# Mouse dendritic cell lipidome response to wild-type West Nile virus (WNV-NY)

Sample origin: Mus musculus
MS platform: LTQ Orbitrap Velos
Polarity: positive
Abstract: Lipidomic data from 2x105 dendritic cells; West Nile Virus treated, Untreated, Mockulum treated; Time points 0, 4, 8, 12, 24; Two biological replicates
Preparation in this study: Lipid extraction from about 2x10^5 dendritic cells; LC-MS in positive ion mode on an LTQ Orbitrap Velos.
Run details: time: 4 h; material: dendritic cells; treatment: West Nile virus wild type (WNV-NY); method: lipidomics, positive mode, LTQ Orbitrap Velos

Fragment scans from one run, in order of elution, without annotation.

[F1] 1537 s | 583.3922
```
163.113  3,
219.176  100,
338.035  4,
339.034  3,
393.091  3,
394.096  8,
395.094  11,
471.128  4,
526.185  5,
527.192  29
```

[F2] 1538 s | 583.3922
```
219.139  100,
526.257  14,
527.215  48,
528.334  4,
565.534  6,
566.314  3
```

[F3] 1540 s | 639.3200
```
393.091  5,
394.094  8,
395.096  6,
526.189  10,
527.191  24,
582.252  21,
583.255  100,
639.317  20
```

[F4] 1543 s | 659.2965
```
315.318  1,
575.461  1,
598.378  1,
599.419  2,
601.426  1,
640.973  2,
641.610  13,
642.562  6,
650.345  2,
659.289  100
```

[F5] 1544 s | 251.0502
```
99.037  11,
117.038  22,
135.146  9,
163.194  7,
175.115  38,
181.123  6,
193.245  15,
195.221  8,
215.073  9,
233.180  100
```

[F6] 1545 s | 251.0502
```
123.112  7,
149.167  5,
175.035  44,
177.196  5,
178.151  5,
193.132  17,
205.222  6,
215.269  8,
233.215  100,
234.119  7
```

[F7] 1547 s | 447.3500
```
85.120  21,
99.084  15,
141.154  81,
288.113  16,
289.149  100,
307.254  43,
429.309  96,
430.323  24,
431.148  93,
447.347  59
```

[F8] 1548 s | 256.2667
```
88.061  68,
130.121  22,
144.176  19,
178.097  17,
180.047  37,
196.943  18,
200.189  23,
214.174  20,
221.143  26,
238.277  100
```

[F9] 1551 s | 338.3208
```
209.164  11,
235.280  11,
279.177  14,
281.207  23,
282.249  19,
288.362  12,
302.314  11,
303.371  24,
320.306  45,
321.247  100
```

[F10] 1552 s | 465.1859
```
113.001  21,
117.011  18,
147.022  10,
165.033  9,
195.043  38,
213.054  100,
229.004  4,
259.016  80,
447.174  5
```

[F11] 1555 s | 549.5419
```
382.271  21,
461.157  39,
489.321  24,
503.381  20,
513.418  23,
514.318  20,
517.333  32,
531.550  100,
532.455  46,
540.875  26
```

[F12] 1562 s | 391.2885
```
113.038  14,
148.934  27,
167.002  24,
195.070  3,
251.136  6,
261.081  7,
279.044  100,
279.746  4,
373.360  10
```

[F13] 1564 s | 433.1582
```
215.161  11,
223.018  8,
244.983  12,
271.206  9,
279.077  34,
321.015  36,
335.149  54,
377.097  100
```

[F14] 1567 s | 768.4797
```
432.321  32,
487.383  38,
488.354  34,
489.462  39,
495.497  61,
509.705  34,
512.272  33,
523.445  100,
750.342  41,
751.449  43
```

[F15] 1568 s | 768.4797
```
488.187  78,
489.192  31,
495.387  41,
509.406  31,
523.553  40,
551.485  27,
627.535  65,
645.619  17,
736.051  20,
751.209  100
```

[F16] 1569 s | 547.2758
```
311.217  20,
327.105  13,
341.055  17,
485.470  13,
491.345  42,
515.036  15,
529.522  64,
530.390  100,
531.031  22,
539.281  24
```

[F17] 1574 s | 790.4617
```
302.286  100,
455.159  9,
511.180  51,
548.832  6,
575.036  5,
605.646  29,
746.729  11,
771.815  6,
772.621  9,
773.525  20
```

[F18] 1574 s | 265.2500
```
95.086  43,
110.105  46,
111.082  33,
117.947  27,
117.952  26,
185.904  32,
240.890  37,
247.233  100,
255.866  29
```

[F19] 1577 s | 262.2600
```
97.126  5,
121.102  7,
123.113  10,
135.051  11,
149.138  11,
151.116  7,
163.175  17,
175.172  10,
189.159  8,
245.259  100
```

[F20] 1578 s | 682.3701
```
393.092  3,
525.183  17,
581.249  100,
637.312  64
```

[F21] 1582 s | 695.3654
```
276.133  15,
416.203  26,
537.417  17,
564.364  29,
610.405  23,
651.568  20,
652.818  20,
677.416  47,
687.068  72,
695.357  100
```

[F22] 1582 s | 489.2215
```
117.011  3,
147.022  6,
165.032  3,
195.038  2,
321.032  27,
377.095  59,
433.158  41,
489.221  100
```

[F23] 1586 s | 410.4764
```
217.025  11,
365.233  3,
369.082  100,
392.311  24,
393.276  14,
401.466  3
```

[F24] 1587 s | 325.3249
```
104.010  66,
109.102  100,
125.133  75,
297.251  73,
313.348  70
```

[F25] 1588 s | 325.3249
```
149.171  14,
191.222  19,
237.242  18,
239.769  13,
253.221  24,
269.191  14,
280.334  63,
289.302  34,
307.279  100,
308.298  21
```

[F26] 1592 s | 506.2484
```
433.237  4,
443.373  3,
461.379  4,
487.505  3,
489.139  100,
490.017  5
```

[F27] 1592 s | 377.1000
```
117.011  3,
147.022  20,
165.033  8,
175.017  3,
241.065  4,
321.032  65,
377.095  100
```

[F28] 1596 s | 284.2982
```
158.071  19,
170.145  7,
192.197  4,
214.209  7,
239.280  7,
242.252  8,
248.299  20,
249.249  58,
266.264  39,
267.263  100
```

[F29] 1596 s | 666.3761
```
271.208  5,
279.117  9,
335.181  11,
433.158  5,
453.127  5,
509.190  40,
565.255  15,
621.316  100
```

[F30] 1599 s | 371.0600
```
116.969  13,
195.038  100,
216.198  13,
268.952  8,
311.000  10,
329.011  13,
353.048  5,
371.058  7
```

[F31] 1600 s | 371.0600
```
194.951  23,
216.155  59,
241.189  5,
259.159  18,
295.047  10,
310.984  9,
328.960  100,
339.290  5,
353.043  31,
355.031  66
```

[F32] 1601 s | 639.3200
```
393.090  4,
394.094  7,
395.096  7,
526.188  13,
527.192  24,
582.252  23,
583.255  100,
639.318  19
```

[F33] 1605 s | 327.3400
```
98.985  100,
133.087  4,
174.994  29,
282.283  3,
309.225  5
```

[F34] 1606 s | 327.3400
```
133.079  4,
175.000  10,
250.957  100,
251.907  8,
299.175  6,
309.198  17,
310.229  4
```

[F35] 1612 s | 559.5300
```
263.254  9,
280.267  26,
442.225  9,
471.308  10,
477.194  11,
478.292  10,
499.370  16,
525.495  14,
541.393  63,
542.490  100
```

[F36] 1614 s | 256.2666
```
87.965  11,
140.127  9,
144.123  9,
172.117  9,
178.171  12,
188.892  12,
224.236  20,
228.266  18,
238.265  100,
239.143  44
```

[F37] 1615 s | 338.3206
```
186.174  10,
226.129  11,
239.129  9,
240.084  17,
254.144  21,
278.343  12,
303.341  34,
306.203  15,
320.270  57,
321.309  100
```

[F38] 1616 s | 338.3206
```
170.103  13,
184.180  11,
209.140  8,
223.099  10,
293.294  10,
303.303  33,
306.219  14,
318.275  8,
320.355  71,
321.254  100
```

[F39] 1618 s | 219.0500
```
77.111  8,
97.126  3,
121.158  24,
140.977  100,
151.182  6,
159.015  8,
163.197  45,
177.208  22
```

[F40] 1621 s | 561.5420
```
263.207  17,
280.255  100,
282.267  35,
460.938  9,
505.146  16,
525.385  14,
526.238  13,
543.462  71,
544.535  29,
552.491  17
```

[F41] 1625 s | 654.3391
```
184.075  100,
185.079  23,
186.079  13,
192.205  3,
480.742  3,
481.029  4,
488.579  3,
551.853  3,
581.266  4,
637.320  4
```

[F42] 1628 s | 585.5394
```
460.309  13,
498.455  12,
500.320  16,
501.204  16,
549.540  12,
557.554  12,
563.681  15,
567.471  100,
568.402  53,
569.402  16
```

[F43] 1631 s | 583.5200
```
219.225  5,
302.306  8,
520.334  5,
523.352  7,
526.326  30,
527.299  100,
528.284  17,
539.286  6,
547.668  11,
565.265  13
```

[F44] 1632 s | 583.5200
```
525.018  4,
526.196  30,
527.250  100,
528.203  16,
540.459  3,
541.239  3,
555.383  3,
562.687  4,
565.458  17,
566.459  6
```

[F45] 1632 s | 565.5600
```
114.083  19,
120.983  100,
179.050  86,
241.014  20,
310.313  28,
326.193  18,
410.856  20,
441.506  19,
477.109  18,
492.178  18
```

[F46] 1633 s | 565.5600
```
279.156  15,
282.234  71,
283.206  88,
284.355  35,
335.185  23,
453.160  14,
481.041  19,
509.231  100,
547.483  20,
548.347  46
```

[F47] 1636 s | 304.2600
```
131.998  12,
132.974  16,
170.092  12,
186.091  9,
244.166  12,
262.163  36,
269.326  23,
286.213  64,
287.253  100,
296.265  27
```

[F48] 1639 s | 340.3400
```
111.118  9,
141.088  6,
289.191  7,
322.314  100,
323.298  21,
324.989  26
```

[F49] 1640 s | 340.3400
```
209.141  9,
231.078  5,
242.250  5,
280.192  6,
294.303  6,
298.037  9,
304.242  11,
322.294  100,
323.305  63,
340.338  16
```

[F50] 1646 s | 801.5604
```
203.140  12,
219.147  100,
504.525  8,
520.071  7,
545.588  15,
616.299  7,
727.267  7,
783.615  12,
784.627  58,
792.669  10
```

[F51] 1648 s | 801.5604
```
219.145  100,
545.455  6,
559.492  6,
560.556  6,
738.268  7,
739.121  6,
741.483  7,
782.251  8,
783.578  22,
784.546  26
```

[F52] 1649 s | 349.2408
```
149.037  100,
191.031  53,
195.109  16,
233.184  41,
247.101  21,
251.118  18,
273.141  18,
289.255  35,
331.322  62,
340.364  19
```

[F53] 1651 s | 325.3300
```
103.081  86,
109.102  100,
114.852  85,
162.830  80,
200.779  96,
201.195  82,
222.910  75,
251.840  92,
269.106  81,
321.990  76
```

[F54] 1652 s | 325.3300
```
109.050  7,
179.176  9,
219.136  8,
237.261  6,
267.221  8,
279.260  11,
280.293  30,
293.271  14,
307.257  100,
308.294  16
```

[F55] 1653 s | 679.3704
```
543.293  21,
567.350  22,
581.240  20,
621.032  40,
630.720  27,
637.063  22,
643.718  22,
661.424  46,
662.509  100,
672.128  30
```

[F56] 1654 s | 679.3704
```
505.387  21,
533.407  14,
571.898  15,
606.550  13,
619.551  18,
621.650  19,
633.693  16,
661.602  67,
662.649  100,
664.878  16
```

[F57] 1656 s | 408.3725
```
133.077  4,
251.117  4,
348.247  26,
349.380  5,
363.260  33,
372.347  4,
373.266  4,
390.246  16,
391.343  100
```

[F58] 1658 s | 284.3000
```
151.081  4,
165.195  3,
172.119  8,
247.257  8,
248.214  37,
249.181  52,
266.231  62,
267.252  100
```

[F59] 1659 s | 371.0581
```
128.893  5,
194.936  23,
241.165  7,
259.168  15,
268.927  5,
294.987  12,
311.024  9,
328.933  100,
352.933  25,
355.015  48
```

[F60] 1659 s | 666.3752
```
215.144  4,
223.054  4,
271.208  5,
279.117  7,
335.181  9,
433.161  4,
453.127  5,
509.190  37,
565.253  15,
621.316  100
```
